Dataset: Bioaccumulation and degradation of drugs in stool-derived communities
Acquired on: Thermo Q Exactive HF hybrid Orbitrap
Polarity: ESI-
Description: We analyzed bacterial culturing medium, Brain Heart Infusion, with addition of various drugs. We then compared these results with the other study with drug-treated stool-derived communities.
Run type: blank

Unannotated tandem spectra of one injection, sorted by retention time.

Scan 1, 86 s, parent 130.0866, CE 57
big peaks [25-100%]: 130.086
mid-size peaks [5-25%]: 60.250 / 89.310 / 91.315 / 99.925

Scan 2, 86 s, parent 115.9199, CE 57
big peaks [25-100%]: 99.925 / 115.920

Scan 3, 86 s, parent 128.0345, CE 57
big peaks [25-100%]: 128.035
mid-size peaks [5-25%]: 56.945 / 67.023 / 121.446 / 122.644

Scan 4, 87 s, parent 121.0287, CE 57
big peaks [25-100%]: 121.029
mid-size peaks [5-25%]: 51.358 / 51.962 / 54.355 / 60.319 / 62.994 / 68.761 / 96.242

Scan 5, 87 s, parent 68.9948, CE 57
big peaks [25-100%]: 68.995
mid-size peaks [5-25%]: 61.041 / 65.951

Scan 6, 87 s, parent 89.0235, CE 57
big peaks [25-100%]: 59.392 / 60.713 / 75.929 / 89.024

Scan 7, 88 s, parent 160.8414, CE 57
big peaks [25-100%]: 160.842
mid-size peaks [5-25%]: 60.201 / 116.928 / 142.359

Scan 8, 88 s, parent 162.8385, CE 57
big peaks [25-100%]: 162.839
mid-size peaks [5-25%]: 106.905 / 118.992 / 130.127

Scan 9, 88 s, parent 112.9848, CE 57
big peaks [25-100%]: 68.995
small peaks [0-5%]: 112.985

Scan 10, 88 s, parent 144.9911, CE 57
big peaks [25-100%]: 75.211 / 80.995 / 108.090 / 115.920
mid-size peaks [5-25%]: 50.626

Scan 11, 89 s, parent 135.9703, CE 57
big peaks [25-100%]: 74.781 / 135.970
mid-size peaks [5-25%]: 54.311 / 64.890 / 69.623 / 73.835 / 74.921 / 90.668 / 100.195 / 103.151 / 118.458

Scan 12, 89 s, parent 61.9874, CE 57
big peaks [25-100%]: 61.987
small peaks [0-5%]: 53.221 / 56.875 / 59.196 / 59.641

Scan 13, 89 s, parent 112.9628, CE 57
big peaks [25-100%]: 68.995

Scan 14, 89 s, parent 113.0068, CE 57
big peaks [25-100%]: 68.995

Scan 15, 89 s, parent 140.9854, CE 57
big peaks [25-100%]: 62.327 / 117.952 / 134.770

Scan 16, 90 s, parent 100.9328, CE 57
big peaks [25-100%]: 63.489 / 67.553 / 85.360 / 87.450 / 100.933

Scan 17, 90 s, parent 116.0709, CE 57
big peaks [25-100%]: 99.925 / 116.071
mid-size peaks [5-25%]: 54.224 / 71.817

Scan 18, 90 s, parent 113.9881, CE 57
big peaks [25-100%]: 68.995 / 69.998 / 104.931

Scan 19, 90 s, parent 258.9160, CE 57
big peaks [25-100%]: 68.995 / 103.113 / 112.985 / 166.913 / 214.927 / 222.765

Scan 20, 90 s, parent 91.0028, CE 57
big peaks [25-100%]: 72.911 / 82.005 / 89.419

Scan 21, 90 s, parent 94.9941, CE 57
big peaks [25-100%]: 50.327 / 58.418 / 76.969 / 81.423 / 94.994

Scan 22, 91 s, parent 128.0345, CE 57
big peaks [25-100%]: 128.034
mid-size peaks [5-25%]: 51.354 / 55.795 / 62.880 / 75.810

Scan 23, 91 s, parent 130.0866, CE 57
big peaks [25-100%]: 130.086
mid-size peaks [5-25%]: 50.493 / 58.519 / 83.682 / 84.001 / 98.792

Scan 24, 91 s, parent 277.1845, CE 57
big peaks [25-100%]: 79.956 / 277.184
mid-size peaks [5-25%]: 57.913 / 68.925 / 84.002 / 239.181

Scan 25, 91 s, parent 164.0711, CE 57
big peaks [25-100%]: 61.987 / 72.008 / 147.045 / 164.071
mid-size peaks [5-25%]: 73.092

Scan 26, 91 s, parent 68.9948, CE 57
big peaks [25-100%]: 68.995

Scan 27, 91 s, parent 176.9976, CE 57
big peaks [25-100%]: 92.995 / 113.002
mid-size peaks [5-25%]: 62.934 / 101.019

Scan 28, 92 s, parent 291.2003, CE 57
big peaks [25-100%]: 79.957 / 291.200
mid-size peaks [5-25%]: 116.995 / 166.992 / 187.001 / 230.964 / 262.202

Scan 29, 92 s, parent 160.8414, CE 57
big peaks [25-100%]: 160.842
mid-size peaks [5-25%]: 96.115 / 112.890 / 116.928

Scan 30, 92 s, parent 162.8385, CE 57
big peaks [25-100%]: 162.838
mid-size peaks [5-25%]: 58.765 / 62.539 / 67.708 / 79.483 / 80.519 / 92.995 / 103.153 / 118.992 / 155.649

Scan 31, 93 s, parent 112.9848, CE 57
big peaks [25-100%]: 68.995
small peaks [0-5%]: 112.985

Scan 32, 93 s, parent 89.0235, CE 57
big peaks [25-100%]: 61.695 / 89.024

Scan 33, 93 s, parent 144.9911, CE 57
big peaks [25-100%]: 74.183 / 83.149 / 104.930 / 107.162 / 115.920

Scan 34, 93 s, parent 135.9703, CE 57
big peaks [25-100%]: 135.970
mid-size peaks [5-25%]: 50.952 / 118.447

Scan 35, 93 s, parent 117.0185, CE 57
big peaks [25-100%]: 99.925
mid-size peaks [5-25%]: 73.028 / 81.410 / 85.370

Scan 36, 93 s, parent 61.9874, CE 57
big peaks [25-100%]: 61.987
small peaks [0-5%]: 53.668

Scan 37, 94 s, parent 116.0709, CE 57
big peaks [25-100%]: 99.925 / 116.071
mid-size peaks [5-25%]: 78.993

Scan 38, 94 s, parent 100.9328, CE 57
big peaks [25-100%]: 50.271 / 50.455 / 89.883 / 100.933

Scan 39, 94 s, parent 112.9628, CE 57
big peaks [25-100%]: 68.995

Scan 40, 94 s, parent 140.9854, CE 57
big peaks [25-100%]: 60.620 / 69.613 / 85.418 / 101.915

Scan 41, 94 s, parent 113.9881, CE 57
big peaks [25-100%]: 65.770 / 68.995 / 69.998 / 88.634 / 94.096

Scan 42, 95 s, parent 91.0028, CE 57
big peaks [25-100%]: 55.730 / 63.496

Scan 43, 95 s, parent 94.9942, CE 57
big peaks [25-100%]: 94.994
mid-size peaks [5-25%]: 68.893 / 76.941

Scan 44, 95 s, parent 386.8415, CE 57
big peaks [25-100%]: 81.500 / 96.332 / 107.996 / 297.040 / 384.943

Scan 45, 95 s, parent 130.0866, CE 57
big peaks [25-100%]: 130.087
mid-size peaks [5-25%]: 57.252 / 65.609 / 67.736 / 73.765 / 75.082

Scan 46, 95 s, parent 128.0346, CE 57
big peaks [25-100%]: 128.035
mid-size peaks [5-25%]: 76.738 / 102.969 / 104.926 / 121.431

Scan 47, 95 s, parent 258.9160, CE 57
big peaks [25-100%]: 68.994 / 112.984 / 128.975 / 212.055 / 214.927

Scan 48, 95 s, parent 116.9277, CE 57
big peaks [25-100%]: 99.925 / 116.928
mid-size peaks [5-25%]: 50.580 / 73.029 / 78.179

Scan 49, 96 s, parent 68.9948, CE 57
big peaks [25-100%]: 68.995
small peaks [0-5%]: 58.880

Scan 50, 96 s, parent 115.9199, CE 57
big peaks [25-100%]: 99.925 / 115.920
mid-size peaks [5-25%]: 68.007

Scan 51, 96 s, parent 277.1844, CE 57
big peaks [25-100%]: 79.956 / 277.185
mid-size peaks [5-25%]: 84.000 / 197.116 / 220.960

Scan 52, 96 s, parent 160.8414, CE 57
big peaks [25-100%]: 160.841
mid-size peaks [5-25%]: 85.895 / 96.129 / 104.930 / 116.928

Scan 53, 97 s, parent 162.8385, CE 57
big peaks [25-100%]: 162.839
mid-size peaks [5-25%]: 90.127 / 92.995 / 138.112
small peaks [0-5%]: 88.862 / 90.032 / 104.919

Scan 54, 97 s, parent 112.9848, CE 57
big peaks [25-100%]: 68.995
small peaks [0-5%]: 112.985

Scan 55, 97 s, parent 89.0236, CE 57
big peaks [25-100%]: 50.921 / 51.313 / 53.222 / 76.548 / 89.023

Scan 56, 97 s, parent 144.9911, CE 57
big peaks [25-100%]: 54.850 / 66.582 / 68.327 / 82.546 / 92.492 / 115.920 / 121.533

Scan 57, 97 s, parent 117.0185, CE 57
big peaks [25-100%]: 73.028 / 99.925
mid-size peaks [5-25%]: 56.958

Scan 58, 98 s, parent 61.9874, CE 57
big peaks [25-100%]: 61.987
small peaks [0-5%]: 57.732

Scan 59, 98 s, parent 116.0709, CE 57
big peaks [25-100%]: 99.925 / 116.071
mid-size peaks [5-25%]: 86.093 / 101.953

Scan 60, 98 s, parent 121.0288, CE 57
big peaks [25-100%]: 103.625 / 121.029
mid-size peaks [5-25%]: 69.918 / 74.575
